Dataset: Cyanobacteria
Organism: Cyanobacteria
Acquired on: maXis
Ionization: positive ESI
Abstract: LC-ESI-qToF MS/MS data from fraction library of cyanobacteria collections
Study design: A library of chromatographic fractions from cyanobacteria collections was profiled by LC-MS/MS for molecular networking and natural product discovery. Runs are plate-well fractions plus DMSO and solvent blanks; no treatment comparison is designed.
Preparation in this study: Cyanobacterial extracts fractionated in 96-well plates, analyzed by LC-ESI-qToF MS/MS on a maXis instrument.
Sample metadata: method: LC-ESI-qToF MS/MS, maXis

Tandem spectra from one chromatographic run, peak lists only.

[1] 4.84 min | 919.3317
m/z | relative abundance
229.0774 | 21
259.0682 | 20
313.1736 | 19
349.1715 | 18
361.7032 | 16
367.1760 | 19
383.1689 | 21
433.1914 | 27
461.2207 | 20
519.2995 | 18
529.2778 | 30
615.3509 | 21
633.3668 | 100
634.3646 | 29
635.3718 | 19
639.3804 | 17
677.9622 | 19
790.0020 | 38

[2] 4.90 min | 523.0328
m/z | relative abundance
136.9691 | 58
140.0135 | 49
146.1113 | 51
161.9968 | 59
235.1385 | 51
245.1605 | 56
250.1303 | 53
265.1347 | 70
266.1174 | 72
309.2057 | 61
310.2027 | 69
333.1412 | 54
367.7385 | 65
411.2095 | 100
412.2095 | 51
503.3973 | 50
512.7090 | 52
521.2094 | 54

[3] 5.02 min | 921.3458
m/z | relative abundance
211.0658 | 35
229.0769 | 94
269.1123 | 32
291.1274 | 37
307.1579 | 77
325.1679 | 76
349.1706 | 54
350.1703 | 35
367.1788 | 33
503.2588 | 36
553.1608 | 44
633.3635 | 32
633.4174 | 32
635.3738 | 71
636.3670 | 44
639.3818 | 100
640.3708 | 36
789.9899 | 40

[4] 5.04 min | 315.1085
m/z | relative abundance
112.9921 | 40
121.0944 | 37
155.0403 | 40
155.1044 | 76
163.0428 | 36
167.0720 | 42
181.1247 | 41
197.1560 | 41
203.1469 | 42
213.0878 | 45
221.0861 | 36
229.0780 | 100
231.1368 | 46
237.1782 | 39
288.6938 | 45
299.2038 | 44
313.1730 | 73
313.2177 | 46

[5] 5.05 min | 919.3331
m/z | relative abundance
194.0029 | 56
307.1551 | 70
325.1727 | 66
332.1529 | 80
349.1617 | 83
367.7574 | 59
369.2128 | 63
424.2061 | 76
501.2493 | 65
569.3260 | 56
611.3871 | 57
633.3625 | 100
634.3701 | 69
639.4078 | 69
668.8478 | 59
677.9788 | 74
744.6088 | 68
789.9933 | 71

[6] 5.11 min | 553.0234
m/z | relative abundance
126.1231 | 51
189.1306 | 63
266.0848 | 55
285.1478 | 77
294.2315 | 68
304.2381 | 63
406.2394 | 54
409.2293 | 66
410.2316 | 65
420.2357 | 63
439.1313 | 53
441.2080 | 96
441.8669 | 54
443.1982 | 58
474.1771 | 100
478.2560 | 53
495.1799 | 62
551.3370 | 79

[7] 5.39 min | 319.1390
m/z | relative abundance
138.0965 | 30
143.0868 | 38
144.0597 | 27
145.0670 | 27
147.0814 | 26
149.0997 | 30
165.0925 | 39
181.1009 | 27
185.0951 | 25
187.1466 | 31
193.1232 | 50
253.0409 | 27
281.1902 | 35
301.2121 | 100
302.2177 | 39
303.2226 | 27
317.0844 | 25
317.2132 | 56

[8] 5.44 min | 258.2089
m/z | relative abundance
65.0374 | 50
97.1013 | 48
106.1342 | 55
119.0823 | 72
124.0251 | 56
151.1092 | 95
169.1965 | 68
179.9615 | 54
189.1617 | 59
200.0625 | 67
207.1698 | 100
217.1166 | 52
217.9736 | 49
239.1480 | 56
247.0942 | 49
249.0751 | 51
256.2616 | 59
256.2953 | 73

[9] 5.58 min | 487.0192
m/z | relative abundance
189.1264 | 64
195.0950 | 63
204.0910 | 71
210.1192 | 84
231.1110 | 80
265.1071 | 63
318.6805 | 62
325.1214 | 64
327.1986 | 100
342.1015 | 63
344.1289 | 71
357.1519 | 72
401.1641 | 64
406.1739 | 62
419.1714 | 66
428.7582 | 80
460.8217 | 64
470.2505 | 64

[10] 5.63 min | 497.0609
m/z | relative abundance
94.0644 | 13
99.0801 | 13
138.0396 | 38
165.0651 | 14
208.1191 | 14
226.9550 | 17
246.1343 | 41
263.1612 | 28
264.1456 | 18
278.1016 | 36
323.2259 | 13
375.1388 | 14
385.2297 | 100
386.2315 | 28
386.2612 | 22
454.7331 | 18
494.7137 | 13
495.2666 | 18

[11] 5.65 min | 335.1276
m/z | relative abundance
121.1194 | 8
135.0783 | 14
138.1370 | 9
183.0783 | 9
206.1285 | 100
224.1340 | 8
234.1504 | 13
246.8007 | 9
247.1309 | 13
248.1744 | 11
258.2840 | 9
276.2317 | 8
277.2162 | 13
289.1761 | 9
315.1947 | 13
317.2055 | 10
333.2029 | 9
333.2343 | 9

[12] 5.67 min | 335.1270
m/z | relative abundance
97.0642 | 7
111.8977 | 8
133.0623 | 7
135.0807 | 26
177.1177 | 7
189.1375 | 7
206.1274 | 100
207.0989 | 12
207.1304 | 19
229.1550 | 7
247.1317 | 35
276.2383 | 8
277.2162 | 10
289.1806 | 10
317.2056 | 10
332.1925 | 7
333.1988 | 8
333.2432 | 8

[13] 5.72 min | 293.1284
m/z | relative abundance
93.0731 | 18
109.0994 | 21
119.0846 | 18
123.1152 | 23
135.1193 | 28
149.0304 | 32
149.1358 | 36
160.1349 | 72
173.1333 | 19
175.1501 | 25
195.1356 | 36
207.1730 | 31
241.1971 | 21
265.2304 | 19
273.2206 | 26
277.2162 | 100
291.1559 | 18
291.1897 | 32

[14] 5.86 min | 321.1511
m/z | relative abundance
54.9165 | 19
118.9806 | 16
127.0758 | 16
145.1015 | 19
147.1165 | 24
149.1299 | 16
161.0935 | 16
169.1029 | 16
205.1189 | 16
207.0966 | 19
221.1550 | 19
279.9187 | 16
281.1687 | 19
301.2178 | 34
303.2260 | 34
305.2690 | 17
318.2159 | 26
319.2231 | 100

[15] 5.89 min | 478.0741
m/z | relative abundance
121.1019 | 27
157.0974 | 27
235.1313 | 100
261.2591 | 30
287.9998 | 25
292.2061 | 25
342.1150 | 34
344.2578 | 65
345.2578 | 41
366.2418 | 69
368.1952 | 27
379.8716 | 26
383.1405 | 28
416.9165 | 28
423.3456 | 30
441.3056 | 36
448.1966 | 25
458.4457 | 25

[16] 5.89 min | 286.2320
m/z | relative abundance
99.0505 | 86
104.0800 | 68
119.0900 | 79
128.0601 | 70
141.0918 | 70
145.1061 | 78
152.0699 | 100
169.1166 | 70
170.0833 | 65
173.1281 | 84
196.1361 | 78
220.0444 | 67
241.0417 | 65
268.2922 | 98
280.9315 | 76
284.1661 | 84
284.2231 | 70
284.2900 | 97

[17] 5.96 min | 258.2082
m/z | relative abundance
116.0082 | 19
123.0788 | 24
127.9612 | 20
129.9861 | 19
133.0556 | 23
134.9931 | 18
141.1236 | 19
179.9631 | 18
196.0945 | 26
203.1401 | 24
206.0920 | 26
209.1198 | 23
213.1465 | 27
214.9558 | 25
224.1134 | 20
239.1447 | 38
256.2647 | 40
256.2975 | 100

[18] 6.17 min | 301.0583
m/z | relative abundance
91.9535 | 67
95.0864 | 56
103.0573 | 64
105.0813 | 62
137.0982 | 58
147.1168 | 56
149.1054 | 59
153.0975 | 67
172.1032 | 57
174.0878 | 60
183.1145 | 67
221.1506 | 69
245.0810 | 100
245.1560 | 64
258.2809 | 88
267.1071 | 72
285.2186 | 57
299.1987 | 99

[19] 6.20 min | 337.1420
m/z | relative abundance
113.8492 | 23
121.0640 | 56
149.0934 | 62
165.0910 | 21
193.1149 | 29
194.1282 | 37
207.1073 | 23
223.1282 | 28
235.1283 | 32
249.1484 | 35
263.1630 | 50
264.1630 | 31
301.2144 | 27
314.1393 | 26
319.2240 | 100
320.2252 | 50
335.1252 | 82
335.2167 | 50

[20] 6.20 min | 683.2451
m/z | relative abundance
138.0623 | 64
225.0765 | 100
264.0652 | 66
271.1586 | 63
297.0772 | 61
311.0502 | 63
323.1048 | 70
327.1775 | 63
344.3176 | 61
367.2314 | 64
367.2910 | 75
371.1643 | 66
417.2825 | 81
554.0219 | 66
575.8303 | 69
597.3315 | 63
617.3878 | 64
681.4915 | 63

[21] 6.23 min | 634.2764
m/z | relative abundance
121.0648 | 62
133.0912 | 77
145.0631 | 66
150.0962 | 65
163.1357 | 57
209.1256 | 68
235.0672 | 66
247.2357 | 65
291.2357 | 65
301.1405 | 83
319.2233 | 91
321.2262 | 71
335.2538 | 70
357.2504 | 59
359.2211 | 93
377.1620 | 60
410.2476 | 60
617.4233 | 100

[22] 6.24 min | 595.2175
m/z | relative abundance
152.0556 | 34
170.0992 | 37
171.0661 | 47
212.9969 | 35
215.1019 | 41
228.0603 | 35
275.1067 | 35
301.1368 | 43
311.2824 | 31
317.1179 | 51
319.2249 | 100
320.2251 | 54
377.0966 | 37
387.2580 | 35
411.2724 | 35
470.2562 | 35
510.2878 | 46
525.1299 | 35

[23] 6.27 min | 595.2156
m/z | relative abundance
131.8373 | 59
142.0684 | 63
213.0607 | 58
226.9526 | 58
247.1264 | 97
247.1983 | 51
249.1640 | 63
257.1036 | 100
271.1556 | 56
296.0974 | 62
301.1474 | 81
317.1378 | 60
319.2249 | 84
326.8828 | 67
330.4109 | 49
507.2039 | 54
592.3848 | 54
593.4689 | 49

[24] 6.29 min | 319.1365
m/z | relative abundance
103.0634 | 24
128.9874 | 25
150.0569 | 31
151.0998 | 24
155.0833 | 26
159.1168 | 29
167.0039 | 27
173.1308 | 28
177.1549 | 25
274.2246 | 28
275.2097 | 40
283.1340 | 27
303.2216 | 36
313.2195 | 26
316.2257 | 30
317.1208 | 41
317.2086 | 100
319.1410 | 30

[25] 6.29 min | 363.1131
m/z | relative abundance
105.0711 | 37
172.1294 | 38
184.9897 | 34
186.8783 | 43
189.1622 | 38
203.1145 | 33
258.1203 | 35
276.2120 | 34
289.0885 | 32
305.1402 | 35
311.0818 | 36
315.1843 | 34
330.9679 | 33
337.1986 | 34
343.2108 | 39
361.0441 | 39
361.1529 | 36
361.2304 | 100

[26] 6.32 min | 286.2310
m/z | relative abundance
65.9928 | 40
97.0996 | 42
103.0473 | 27
144.0869 | 48
169.1195 | 35
183.1378 | 33
186.0117 | 42
187.0690 | 30
206.1349 | 41
216.9063 | 33
233.1855 | 33
257.2416 | 31
263.1188 | 38
268.3052 | 30
271.2834 | 34
284.1699 | 30
284.3016 | 39
284.3304 | 100

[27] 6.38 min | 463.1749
m/z | relative abundance
127.0409 | 53
153.0534 | 57
188.1429 | 54
199.0990 | 60
262.1657 | 100
265.9412 | 51
285.8834 | 51
295.2283 | 61
309.0848 | 58
311.1203 | 52
323.0766 | 74
331.1783 | 61
337.1628 | 75
359.2054 | 53
359.2356 | 50
419.1859 | 54
429.2045 | 60
460.2891 | 63

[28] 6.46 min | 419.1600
m/z | relative abundance
163.0826 | 89
179.0702 | 71
183.0654 | 75
191.1082 | 68
197.0994 | 68
205.1992 | 81
207.0992 | 74
208.1062 | 67
219.0838 | 74
275.1256 | 75
293.1324 | 100
320.2325 | 79
337.2410 | 93
339.2410 | 88
359.2247 | 75
385.2949 | 68
402.3024 | 82
404.1829 | 71

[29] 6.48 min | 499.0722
m/z | relative abundance
138.0371 | 27
186.1151 | 17
190.0669 | 20
195.1057 | 19
220.1166 | 32
244.1108 | 16
246.1294 | 58
247.1380 | 30
256.9356 | 16
263.1566 | 33
265.1492 | 20
278.1030 | 37
333.1190 | 16
387.2462 | 100
388.2451 | 38
419.2533 | 22
453.7382 | 19
497.3146 | 17

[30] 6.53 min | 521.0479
m/z | relative abundance
95.0886 | 10
138.0393 | 11
160.0222 | 15
178.9957 | 12
189.1272 | 11
204.0748 | 12
217.1325 | 11
228.0907 | 11
246.1272 | 21
263.1586 | 100
264.1402 | 25
358.8026 | 11
372.2130 | 11
387.2491 | 21
411.2124 | 10
442.3027 | 10
473.1700 | 10
518.3850 | 11

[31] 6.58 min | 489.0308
m/z | relative abundance
131.0847 | 56
146.0985 | 54
178.0971 | 84
252.2052 | 49
267.1050 | 56
268.2413 | 64
271.1662 | 50
279.1977 | 59
288.9253 | 72
292.2007 | 56
299.1214 | 56
302.1142 | 50
315.9633 | 69
385.1354 | 49
425.2141 | 49
426.2260 | 65
444.2556 | 62
487.3354 | 100

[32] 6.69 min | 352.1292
m/z | relative abundance
105.0712 | 100
131.0868 | 44
154.9304 | 46
156.1092 | 40
158.9676 | 55
173.1328 | 48
240.1380 | 48
243.1634 | 40
247.2017 | 43
251.2022 | 40
265.1467 | 71
283.1560 | 46
287.3121 | 55
295.1945 | 51
307.1778 | 40
308.2320 | 40
332.3095 | 44
334.2131 | 56

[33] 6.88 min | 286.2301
m/z | relative abundance
111.1173 | 100
112.1153 | 8
144.1043 | 11
159.0423 | 8
165.1276 | 9
167.9447 | 8
173.1370 | 9
177.8239 | 10
189.1632 | 7
199.1690 | 14
215.1698 | 10
225.0329 | 11
227.1814 | 10
247.1368 | 9
250.1901 | 8
266.2550 | 10
268.2959 | 16
284.3306 | 33

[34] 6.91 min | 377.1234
m/z | relative abundance
61.9162 | 16
111.1207 | 12
119.0657 | 11
128.9540 | 12
149.0226 | 14
149.0599 | 12
174.0623 | 13
199.1665 | 11
219.0782 | 10
221.1550 | 14
237.1038 | 13
259.1289 | 11
289.1640 | 13
307.1345 | 10
309.2056 | 100
310.2070 | 35
331.1393 | 12
375.2527 | 15

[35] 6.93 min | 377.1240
m/z | relative abundance
63.0282 | 8
111.1187 | 10
139.1193 | 8
161.1318 | 10
165.0429 | 13
174.9955 | 9
224.1348 | 12
224.9519 | 10
237.0766 | 8
258.0343 | 9
264.1404 | 8
295.1879 | 8
307.2061 | 13
309.2034 | 100
310.2085 | 23
345.2426 | 10
374.1468 | 9
375.2465 | 17

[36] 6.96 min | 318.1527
m/z | relative abundance
121.1001 | 38
136.0825 | 38
138.0886 | 39
153.0195 | 43
159.1175 | 39
166.0904 | 45
171.1181 | 55
173.1316 | 78
180.1721 | 45
187.1432 | 47
257.1053 | 41
257.1532 | 51
270.2234 | 45
275.1295 | 48
300.2323 | 51
315.2317 | 52
316.2311 | 100
316.3157 | 72

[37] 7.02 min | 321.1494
m/z | relative abundance
140.9162 | 17
142.1236 | 15
150.9514 | 16
169.1021 | 17
188.1300 | 29
191.1389 | 17
220.1815 | 18
233.1895 | 16
265.1315 | 16
275.1924 | 16
275.2419 | 16
295.6913 | 17
297.1302 | 16
302.1319 | 16
305.2449 | 20
306.2428 | 20
319.0521 | 16
319.2241 | 100

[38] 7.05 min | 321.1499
m/z | relative abundance
99.0827 | 22
158.0925 | 17
163.1491 | 20
167.9137 | 18
211.0590 | 16
214.0094 | 16
225.1313 | 21
243.1361 | 21
260.1841 | 20
268.7893 | 14
271.0779 | 18
275.2352 | 14
276.2000 | 20
305.2445 | 36
306.2487 | 14
318.2224 | 20
319.1366 | 36
319.2224 | 100

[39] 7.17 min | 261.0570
m/z | relative abundance
101.0096 | 38
101.0616 | 34
111.0894 | 33
115.0719 | 41
133.1044 | 32
141.0864 | 33
161.0538 | 37
171.1188 | 36
175.1090 | 34
189.7823 | 32
213.1168 | 34
217.0802 | 39
219.9424 | 40
243.1021 | 41
243.1520 | 34
244.1613 | 48
245.1436 | 33
259.2816 | 100

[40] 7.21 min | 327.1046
m/z | relative abundance
137.0595 | 29
141.0682 | 33
161.1298 | 25
214.1350 | 33
247.1308 | 28
251.1987 | 28
257.1026 | 38
274.1802 | 29
279.2283 | 25
279.8804 | 30
281.1536 | 33
284.3292 | 29
285.2755 | 51
286.3122 | 100
287.2020 | 28
293.2398 | 27
307.2698 | 25
325.2020 | 45

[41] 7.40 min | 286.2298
m/z | relative abundance
95.9173 | 100
97.1000 | 71
98.0692 | 88
140.0929 | 58
156.8938 | 57
177.1637 | 75
199.1698 | 60
206.9279 | 58
207.1713 | 60
220.0072 | 54
220.9333 | 68
255.1244 | 71
257.1787 | 72
262.0782 | 57
268.2936 | 94
269.2005 | 58
284.3271 | 40

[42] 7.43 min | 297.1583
m/z | relative abundance
121.1008 | 8
127.1078 | 14
158.9637 | 13
162.1441 | 9
179.1397 | 12
183.1331 | 9
185.1341 | 10
209.1524 | 8
217.1212 | 9
233.1876 | 8
251.1037 | 9
251.1991 | 100
252.2037 | 19
253.2114 | 8
262.2361 | 9
266.1597 | 9
267.1411 | 12
282.2655 | 9

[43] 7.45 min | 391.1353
m/z | relative abundance
120.0950 | 80
149.0204 | 94
165.1096 | 76
167.0346 | 92
172.1198 | 86
179.0684 | 74
192.0671 | 85
193.0917 | 74
234.2176 | 91
260.1038 | 100
303.7180 | 77
320.2260 | 85
335.1495 | 76
342.1735 | 89
349.1684 | 83
368.9880 | 77
369.4086 | 91
369.7491 | 76

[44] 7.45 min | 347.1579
m/z | relative abundance
147.0044 | 74
147.1202 | 80
173.0923 | 82
177.1292 | 82
185.1530 | 72
204.1064 | 79
209.0343 | 66
218.0222 | 64
241.1017 | 90
261.1833 | 67
304.9365 | 93
305.1416 | 72
305.9590 | 79
326.7436 | 72
336.2543 | 67
345.1089 | 67
345.1506 | 80
345.2398 | 100

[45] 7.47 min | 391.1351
m/z | relative abundance
150.0311 | 40
178.0662 | 41
197.1139 | 42
229.1353 | 46
262.1815 | 41
272.1112 | 42
273.1298 | 54
274.0909 | 40
287.0680 | 39
311.1818 | 41
319.2228 | 44
340.1654 | 43
347.2466 | 41
361.7989 | 45
373.2859 | 48
388.2626 | 39
389.2519 | 100
389.2910 | 46

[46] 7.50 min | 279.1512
m/z | relative abundance
98.9700 | 48
137.1317 | 53
145.0999 | 46
149.0229 | 63
165.0945 | 48
177.1321 | 57
195.9107 | 57
213.0937 | 57
213.1199 | 64
219.1229 | 55
221.1898 | 53
232.1759 | 57
236.0550 | 54
237.0405 | 53
237.2183 | 54
241.1608 | 48
254.0689 | 51
277.1790 | 100

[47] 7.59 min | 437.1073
m/z | relative abundance
101.0576 | 11
107.9650 | 9
142.9388 | 100
149.0942 | 10
171.1059 | 9
193.1196 | 9
194.0943 | 9
214.0604 | 9
249.1746 | 13
273.1726 | 11
319.2692 | 10
321.1922 | 11
353.1605 | 11
377.2954 | 10
380.2388 | 10
396.1210 | 13
435.2614 | 16
435.3074 | 14

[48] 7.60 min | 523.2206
m/z | relative abundance
149.0237 | 12
203.1156 | 14
211.2038 | 12
270.3173 | 22
273.1809 | 100
274.1830 | 16
288.2550 | 13
293.2090 | 11
297.1804 | 89
297.2334 | 17
308.2437 | 11
309.2472 | 12
347.1948 | 14
374.2902 | 11
383.2755 | 11
399.4430 | 13
437.2253 | 16
457.3330 | 13

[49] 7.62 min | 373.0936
m/z | relative abundance
133.9568 | 31
144.9836 | 44
162.9750 | 25
217.0835 | 27
229.2260 | 31
235.0534 | 32
248.0766 | 27
254.1628 | 35
266.2024 | 26
267.1611 | 25
285.1833 | 27
291.1344 | 27
301.1647 | 28
352.2714 | 28
362.8033 | 26
371.1655 | 34
371.2552 | 100
371.3282 | 35

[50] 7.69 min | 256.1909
m/z | relative abundance
95.0831 | 81
97.1001 | 75
154.8864 | 100
170.9625 | 76
172.1044 | 80
180.8996 | 68
183.9152 | 66
185.9421 | 73
189.0867 | 69
189.1606 | 92
195.1465 | 86
199.0690 | 80
213.1402 | 63
213.1634 | 83
213.9238 | 85
215.1058 | 78
225.1137 | 81
225.1764 | 66

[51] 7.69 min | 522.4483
m/z | relative abundance
120.1170 | 63
174.0338 | 77
211.1361 | 86
211.2068 | 57
270.3157 | 87
307.1685 | 61
308.9114 | 64
326.2011 | 56
357.1471 | 59
368.8815 | 76
424.8927 | 59
441.1706 | 59
453.3372 | 59
459.1563 | 59
463.1563 | 76
498.3137 | 61
516.9242 | 60
520.4003 | 100

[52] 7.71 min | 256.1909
m/z | relative abundance
103.0963 | 62
117.1088 | 91
143.9992 | 66
149.0455 | 96
154.9952 | 100
163.1466 | 88
185.9311 | 71
202.0251 | 66
213.2185 | 91
214.9130 | 64
238.2275 | 68
239.1406 | 62

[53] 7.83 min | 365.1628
m/z | relative abundance
126.0937 | 18
151.0739 | 15
155.0677 | 21
165.0307 | 19
165.1304 | 17
167.1439 | 15
186.9748 | 16
232.1757 | 38
233.1893 | 100
234.1606 | 16
234.1917 | 25
235.1663 | 16
251.2019 | 25
293.1956 | 15
299.1967 | 45
339.2756 | 14
362.2575 | 14
363.1629 | 14

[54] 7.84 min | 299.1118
m/z | relative abundance
135.1165 | 74
139.1104 | 93
140.1191 | 96
141.1268 | 82
153.1257 | 77
159.1178 | 88
167.1465 | 68
171.1373 | 81
173.1293 | 89
214.9221 | 100
219.2145 | 72
220.2158 | 86
224.0313 | 79
238.2204 | 81
240.7408 | 86
251.2019 | 68
256.2307 | 72
297.1670 | 88

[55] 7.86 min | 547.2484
m/z | relative abundance
197.0696 | 7
261.1229 | 7
271.1278 | 7
293.1785 | 100
294.1851 | 19
295.1844 | 7
296.1849 | 6
303.3028 | 6
311.1902 | 97
311.2982 | 6
312.1941 | 24
329.1996 | 42
329.2456 | 6
330.2086 | 14
331.2238 | 6
343.1985 | 6
363.8199 | 7
529.3412 | 6

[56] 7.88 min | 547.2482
m/z | relative abundance
111.0854 | 5
157.1235 | 5
172.9723 | 5
179.1402 | 5
224.1088 | 4
271.0832 | 5
293.1785 | 100
293.2328 | 5
294.1844 | 29
295.1855 | 5
311.1896 | 97
312.1904 | 24
313.1918 | 7
319.9348 | 4
329.1976 | 29
429.2893 | 5
491.3772 | 5
545.4673 | 6

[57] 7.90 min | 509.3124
m/z | relative abundance
121.1030 | 8
123.1205 | 8
135.1169 | 9
143.1097 | 8
149.1340 | 12
157.1241 | 8
171.1392 | 7
185.1496 | 10
219.2106 | 33
220.2141 | 11
237.2224 | 100
238.2250 | 22
255.2301 | 73
256.2332 | 10
473.4336 | 26
491.4448 | 19
492.4453 | 8
507.3681 | 30

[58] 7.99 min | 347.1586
m/z | relative abundance
149.0938 | 14
165.1656 | 13
169.9620 | 13
177.1263 | 13
191.1138 | 15
193.0831 | 14
215.1752 | 15
248.2951 | 13
286.3131 | 13
291.2555 | 13
299.1913 | 21
326.7539 | 13
327.2037 | 14
327.7547 | 19
327.8772 | 17
329.2505 | 22
345.1866 | 18
345.2383 | 100

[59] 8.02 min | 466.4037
m/z | relative abundance
110.1014 | 55
123.0483 | 63
125.0875 | 59
242.2895 | 65
263.1648 | 57
283.1719 | 57
289.2013 | 53
311.0690 | 60
322.1195 | 57
323.1168 | 58
362.2262 | 54
383.3098 | 54
389.2390 | 54
425.2939 | 61
441.1382 | 52
445.3341 | 52
463.2946 | 100
463.7756 | 83

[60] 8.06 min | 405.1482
m/z | relative abundance
164.0422 | 54
169.0474 | 47
219.9656 | 42
240.1599 | 51
253.1128 | 39
253.9589 | 42
293.2798 | 39
299.1898 | 90
323.2995 | 38
341.1909 | 52
361.1928 | 41
361.9004 | 37
362.1768 | 100
365.7721 | 39
401.4889 | 53
402.2643 | 39
402.3586 | 39
403.1894 | 92

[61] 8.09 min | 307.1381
m/z | relative abundance
103.0556 | 9
110.0971 | 9
149.0260 | 8
169.1534 | 13
176.9726 | 8
179.0782 | 9
179.1261 | 9
189.0450 | 10
223.1645 | 9
245.2284 | 9
277.2224 | 9
277.9319 | 9
283.0979 | 9
288.2338 | 12
291.2757 | 9
304.2934 | 8
305.1580 | 100
305.2461 | 36

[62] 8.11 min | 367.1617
m/z | relative abundance
123.1165 | 16
150.1769 | 14
207.0533 | 15
249.2145 | 17
258.0756 | 14
277.2256 | 16
280.9656 | 16
299.1913 | 24
299.2290 | 23
301.1771 | 19
303.2646 | 100
304.2728 | 23
319.2432 | 16
321.2446 | 14
327.2017 | 20
343.1894 | 15
346.2348 | 18
365.2645 | 21

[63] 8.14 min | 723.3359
m/z | relative abundance
101.0574 | 5
129.9888 | 7
155.0891 | 5
200.9626 | 4
235.1564 | 5
265.9905 | 6
280.0927 | 5
332.8616 | 5
367.2638 | 18
368.2668 | 5
369.2592 | 9
375.2641 | 5
379.2635 | 100
380.2672 | 22
383.2373 | 7
424.2233 | 4
448.9951 | 5
704.2363 | 4

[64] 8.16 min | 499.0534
m/z | relative abundance
125.0322 | 34
137.0289 | 18
138.0367 | 100
139.0406 | 37
166.0737 | 18
172.1065 | 23
178.0708 | 19
204.0844 | 26
206.1015 | 23
218.0955 | 27
232.1157 | 23
246.1289 | 55
247.1368 | 36
278.1032 | 54
358.0800 | 27
367.2712 | 22
452.1959 | 18
455.3085 | 18

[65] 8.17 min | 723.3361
m/z | relative abundance
133.0652 | 10
174.0097 | 9
191.0781 | 11
221.9416 | 8
221.9653 | 9
226.9539 | 11
247.2115 | 9
318.0713 | 8
367.2618 | 35
368.2668 | 12
379.2659 | 100
380.2663 | 28
381.1115 | 9
381.2738 | 8
525.3499 | 9
659.3835 | 8
707.5090 | 8
721.5187 | 11

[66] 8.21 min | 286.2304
m/z | relative abundance
101.0614 | 14
125.1320 | 12
147.1201 | 15
153.1252 | 13
163.1540 | 15
171.1133 | 13
189.1930 | 20
207.2169 | 15
225.2204 | 52
226.2275 | 23
243.2313 | 100
244.2344 | 50
251.1633 | 13
253.1066 | 18
261.2371 | 29
262.2455 | 13
263.2573 | 14
284.1606 | 14

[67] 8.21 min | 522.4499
m/z | relative abundance
165.1273 | 66
197.0968 | 59
247.0707 | 60
257.2582 | 57
270.3102 | 63
272.1271 | 76
286.0524 | 66
286.0894 | 64
295.1333 | 74
298.8853 | 76
317.1953 | 61
392.3231 | 64
392.8317 | 63
395.2769 | 60
405.8431 | 60
477.2220 | 74
480.2393 | 69
520.5823 | 100

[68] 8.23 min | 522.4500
m/z | relative abundance
152.9479 | 75
205.1936 | 73
208.1833 | 72
217.0856 | 77
247.1676 | 75
249.1112 | 82
272.3339 | 78
285.2821 | 80
345.1124 | 95
378.2266 | 93
426.2997 | 82
457.2510 | 82
488.2530 | 93
500.2510 | 100
506.1346 | 78
506.4435 | 80
519.3303 | 75
520.3716 | 92

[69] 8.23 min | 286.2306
m/z | relative abundance
95.0867 | 18
117.0913 | 9
141.1594 | 11
151.1077 | 11
199.1106 | 10
207.1710 | 10
220.9347 | 10
223.2004 | 10
225.2195 | 38
229.1198 | 10
240.1476 | 9
243.2305 | 100
244.2316 | 21
245.2473 | 9
261.2421 | 17
284.2545 | 9
284.3015 | 16
284.3275 | 29

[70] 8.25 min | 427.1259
m/z | relative abundance
101.9394 | 26
141.9761 | 25
149.0597 | 23
161.0938 | 26
165.0300 | 26
185.8952 | 23
199.1439 | 25
226.9481 | 39
239.1461 | 23
288.9234 | 42
301.1460 | 43
301.2220 | 26
303.1454 | 34
349.2211 | 23
383.1689 | 23
383.2819 | 26
412.4116 | 32
425.2866 | 100

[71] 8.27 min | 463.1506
m/z | relative abundance
172.0228 | 79
243.2907 | 71
279.1141 | 85
293.0887 | 94
299.1946 | 81
305.1757 | 75
308.1482 | 69
318.8806 | 75
319.2610 | 85
337.1591 | 73
393.2042 | 71
410.6797 | 75
420.8235 | 81
448.2822 | 75
452.8484 | 100
457.3016 | 77
461.1695 | 77
461.3183 | 50

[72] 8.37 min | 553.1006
m/z | relative abundance
158.0749 | 14
181.1429 | 15
191.0699 | 18
200.0919 | 15
219.0164 | 18
258.1496 | 21
267.1668 | 14
270.9860 | 15
282.3153 | 15
357.3231 | 16
390.0954 | 14
419.1718 | 20
495.3186 | 15
511.3549 | 16
519.3011 | 16
547.1832 | 17
549.7932 | 15
551.3599 | 100

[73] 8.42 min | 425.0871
m/z | relative abundance
123.1148 | 46
125.0220 | 47
149.1283 | 48
183.1145 | 53
205.1928 | 49
242.1755 | 47
257.1887 | 46
285.2325 | 48
302.2014 | 47
303.1901 | 82
323.1736 | 100
325.1830 | 52
345.2361 | 76
347.2542 | 60
349.2343 | 63
361.3262 | 51
389.0750 | 47
407.6944 | 53

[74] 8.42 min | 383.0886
m/z | relative abundance
109.0996 | 58
123.1258 | 59
130.1253 | 66
143.1243 | 70
159.9699 | 59
203.1838 | 56
237.8378 | 59
291.8034 | 73
297.2575 | 69
319.2906 | 58
321.2351 | 100
324.3241 | 55
345.2879 | 62
361.1862 | 100
381.1863 | 55
381.2883 | 100
